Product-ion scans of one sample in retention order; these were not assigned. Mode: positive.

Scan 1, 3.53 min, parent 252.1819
120.0796   4
121.0745   6
122.0822   9
123.0535   6
123.0894   5
149.0690   8
150.0775   14
151.0857   29
177.1014   10
193.1333   100
194.1353   11
207.1610   3
235.1561   3
252.1810   8

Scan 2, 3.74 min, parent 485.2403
120.0790   33
126.0557   6
130.0494   7
132.1001   12
147.0757   21
197.1284   11
217.1331   62
227.1015   8
243.1336   14
244.1291   100
245.1295   73
246.1320   6
341.1815   78
342.1829   12

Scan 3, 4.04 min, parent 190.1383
97.0981   66
97.9675   100
103.0525   61
106.9423   68
116.9255   39
117.9342   58
128.9364   57
131.0893   63
135.0428   71
137.9441   45
144.0421   60
146.0587   63
159.0667   43
178.0658   60

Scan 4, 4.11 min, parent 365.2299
104.0518   25
110.0696   31
116.0703   34
120.0786   61
129.1002   51
166.0867   30
183.1454   30
211.1445   25
232.1222   30
244.1688   42
253.1641   24
254.0001   33
272.1895   58
365.2308   100

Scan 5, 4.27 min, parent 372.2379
104.0508   2
147.1116   3
159.0916   4
167.0814   9
185.0913   4
188.0705   5
217.1328   3
230.1649   2
233.0953   5
244.1653   12
245.1290   2
279.1979   25
279.6995   8
372.2375   100

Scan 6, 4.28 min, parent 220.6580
105.0671   19
109.0880   19
118.0619   14
120.0471   16
121.0631   100
124.0874   15
128.1094   26
143.1217   15
165.0547   56
176.0427   19
177.1387   20
189.0920   19
213.0918   15
219.1144   16

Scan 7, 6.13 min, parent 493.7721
116.0691   100
136.0744   12
183.1483   10
229.1545   21
235.1443   14
263.1395   15
337.2238   12
360.1915   11
365.2162   12
379.2465   9
435.2910   9
472.2703   9
490.2325   94
491.2328   29

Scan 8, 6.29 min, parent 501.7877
136.0745   32
155.0802   17
185.1646   47
213.1595   56
217.1327   16
229.1544   100
245.1281   21
286.1760   23
376.2229   17
383.2286   72
384.2319   14
399.2022   20
408.1898   12
501.7868   18

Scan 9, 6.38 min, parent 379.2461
105.0321   46
116.0688   100
120.0794   29
173.1279   23
217.1326   42
229.0844   78
245.1287   29
247.1544   39
271.1323   48
275.1487   27
286.2029   25
292.1774   48
341.1801   23
379.2451   93

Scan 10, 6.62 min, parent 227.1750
95.0857   26
97.9665   77
103.0523   41
105.0316   100
114.9713   37
118.9411   36
119.0479   26
121.0613   40
125.0686   62
141.9581   27
145.9291   47
154.0688   28
173.0544   44
225.0566   28

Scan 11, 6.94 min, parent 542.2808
99.0916   48
116.0689   50
120.0816   56
136.0766   44
151.0859   61
183.1500   99
229.1550   63
230.1144   54
233.1397   54
244.1306   48
245.1178   100
337.2308   42
365.2165   46
501.2863   48

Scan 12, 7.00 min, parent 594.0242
116.0675   13
136.0740   11
215.1385   7
229.0905   7
229.1556   16
230.1133   15
263.1362   16
307.0114   7
309.1079   13
360.1918   24
551.0088   8
580.0105   63
581.0085   22
594.0234   100

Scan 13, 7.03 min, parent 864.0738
211.1422   9
245.1172   9
314.1692   9
342.1790   9
344.1836   9
360.1930   8
428.2162   8
441.2974   13
473.2764   28
474.2770   9
594.0236   100
595.0285   61
596.0300   13
597.0375   12

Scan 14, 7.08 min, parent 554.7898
133.0586   3
177.1118   3
213.0864   4
217.1319   3
229.0847   6
229.1545   3
230.1132   100
231.1155   13
252.1341   5
271.1328   11
337.2237   11
340.1885   3
365.2178   15
366.2204   4

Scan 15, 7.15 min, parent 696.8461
229.0847   12
230.1132   100
231.1171   14
235.1443   10
271.1321   19
324.1944   7
365.2185   7
430.7198   14
431.2168   9
515.2546   8
561.7827   8
687.8383   10
688.3433   8
696.8469   20

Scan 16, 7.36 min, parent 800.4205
120.0792   10
155.0808   15
229.1548   100
230.1579   13
282.1494   13
379.2014   28
383.2295   11
407.1967   17
530.2963   27
531.3021   9
554.2631   18
782.4116   23
783.4104   14
800.4243   39

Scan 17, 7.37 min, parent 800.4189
120.0792   9
127.0853   9
155.0800   24
229.1538   100
230.1572   10
282.1482   13
379.2010   32
407.1965   24
530.2968   26
531.3019   9
554.2643   20
782.4103   26
783.4139   14
800.4215   43

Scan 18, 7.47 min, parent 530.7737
120.0795   9
157.0638   61
158.0672   9
174.0912   13
229.0858   30
229.1549   100
271.1317   33
285.1216   34
383.2282   13
399.2036   11
408.1928   15
465.2252   15
465.7285   12
530.7769   13

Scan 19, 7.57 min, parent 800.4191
120.0790   4
127.0850   7
155.0805   19
229.0860   4
229.1543   100
230.1579   14
302.1498   9
376.2227   7
379.2007   4
530.2967   17
531.3002   6
554.2639   4
782.4121   3
800.4221   15

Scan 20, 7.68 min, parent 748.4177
245.1127   100
246.1149   15
296.1971   6
455.2667   10
502.2788   5
511.2855   7
583.3234   24
584.3270   7
609.3446   7
658.8790   10
659.3768   8
708.4151   6
708.9139   10
748.4164   9

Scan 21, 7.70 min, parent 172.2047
98.0810   24
98.0930   31
99.0889   26
106.0657   24
110.0550   20
112.9513   28
115.0546   34
128.0610   19
129.0674   33
129.1016   27
130.0626   22
130.9660   46
157.0815   18
172.2062   100

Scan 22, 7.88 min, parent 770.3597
133.0847   24
147.0997   27
166.0918   28
177.1101   41
199.1082   39
263.1365   23
269.1832   26
322.1857   28
360.1858   25
534.5466   25
538.7466   24
543.6926   27
626.2077   24
770.3676   100

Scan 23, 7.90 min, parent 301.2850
184.0515   14
212.0464   27
239.0343   7
240.0417   27
241.0467   6
243.0282   11
256.0368   15
257.0438   23
258.0507   13
268.0362   48
269.0406   9
273.0760   5
286.0471   100
287.0508   16

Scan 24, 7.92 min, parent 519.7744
101.0693   7
123.1154   6
129.0644   5
130.0484   9
146.0587   5
158.1537   49
159.1573   5
224.1643   5
241.1910   17
269.1857   100
270.1890   14
377.1705   12
440.7084   13
441.2050   11

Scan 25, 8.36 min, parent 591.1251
102.0650   58
117.0893   16
124.0798   41
131.0698   14
131.0883   23
133.0846   100
134.0893   12
138.0938   22
146.0935   25
153.1004   17
168.1083   12
175.1168   14
177.1119   40
307.0571   48

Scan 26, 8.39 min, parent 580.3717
102.0653   14
109.0735   17
124.0792   23
131.0867   12
133.0846   53
146.0929   13
177.1114   21
186.2219   10
356.2536   50
357.2560   10
370.2699   100
371.2719   18
434.2678   9
580.3732   12

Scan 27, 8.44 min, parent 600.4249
102.0654   44
103.0737   15
109.0736   34
119.0844   37
124.0788   41
131.0871   35
133.0841   100
146.0932   30
153.1004   23
168.1068   17
177.1121   35
186.2211   84
437.1931   43
438.1948   14

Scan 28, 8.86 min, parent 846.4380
119.0839   58
120.0876   6
129.0536   2
135.0791   19
136.0824   2
147.0645   3
281.1380   14
282.1408   2
415.2108   65
416.2142   18
417.2184   3
432.2375   4
437.1924   100
438.1962   10

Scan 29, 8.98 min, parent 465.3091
101.0690   23
102.0668   2
115.0730   2
131.0857   2
133.0855   3
141.1244   2
196.1691   8
241.1905   100
242.1922   13
297.2412   2
327.2440   2
328.2410   2
420.2795   2
448.2845   2

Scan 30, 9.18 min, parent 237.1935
100.9663   14
105.0679   100
111.8688   12
112.9886   15
121.1002   12
133.0612   14
135.0800   16
141.1127   12
161.1097   15
176.8922   15
179.0654   15
184.9586   15
222.0976   12
235.2067   16

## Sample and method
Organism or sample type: Photorhabdus
Acquired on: impact
Preparation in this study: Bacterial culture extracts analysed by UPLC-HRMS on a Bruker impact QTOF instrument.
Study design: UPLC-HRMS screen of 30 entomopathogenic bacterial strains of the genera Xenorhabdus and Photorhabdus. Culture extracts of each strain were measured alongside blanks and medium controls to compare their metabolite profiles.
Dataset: Xenorhabdus Photorhabdus GoetheUni
